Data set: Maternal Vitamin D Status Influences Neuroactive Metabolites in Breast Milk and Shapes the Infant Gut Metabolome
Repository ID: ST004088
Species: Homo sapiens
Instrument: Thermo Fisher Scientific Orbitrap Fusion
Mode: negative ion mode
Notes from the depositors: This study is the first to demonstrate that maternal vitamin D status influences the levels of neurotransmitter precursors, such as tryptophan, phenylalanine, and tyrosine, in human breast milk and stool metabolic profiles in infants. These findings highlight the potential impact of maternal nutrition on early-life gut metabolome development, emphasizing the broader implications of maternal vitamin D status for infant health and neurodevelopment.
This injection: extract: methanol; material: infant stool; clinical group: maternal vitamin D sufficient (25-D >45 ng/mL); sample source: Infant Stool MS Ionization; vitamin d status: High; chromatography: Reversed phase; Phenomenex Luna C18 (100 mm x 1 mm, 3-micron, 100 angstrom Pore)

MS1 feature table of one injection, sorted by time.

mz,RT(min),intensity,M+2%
112.985,14.77,6.0e4,-
487.285,14.77,3.5e4,-
614.271,14.77,2.1e4,-
117.929,14.78,4.4e4,-
209.082,14.78,4.2e4,-
317.114,14.78,3.4e4,-
207.931,14.79,1.0e5,-
145.051,14.79,4.6e4,-
186.114,14.80,4.0e4,-
245.139,14.81,5.4e4,-
484.209,14.82,2.2e4,-
117.019,14.83,5.9e4,-
121.029,14.87,4.5e4,-
160.040,14.87,1.8e4,-
117.019,14.88,5.9e4,-
145.931,14.89,1.1e5,-
117.929,14.89,4.6e4,-
498.225,14.89,1.8e4,-
332.020,14.90,2.7e4,-
159.066,14.90,2.3e4,-
426.065,14.92,1.8e4,-
145.051,14.93,4.8e4,-
210.077,14.93,3.0e4,-
117.019,14.94,5.7e4,-
112.986,14.96,6.0e4,-
309.963,14.96,3.4e4,-
294.135,14.96,3.0e4,-
174.956,14.97,8.5e4,-
462.073,14.97,2.0e4,-
207.931,14.98,9.9e4,-
117.929,14.98,4.4e4,-
269.151,14.99,3.3e4,-
469.226,15.00,4.5e4,-
144.067,15.00,7.3e4,-
117.019,15.00,5.7e4,-
117.929,15.04,4.4e4,-
319.166,15.04,4.1e4,-
253.145,15.04,2.0e4,-
365.171,15.04,1.9e4,-
261.008,15.05,7.2e4,-
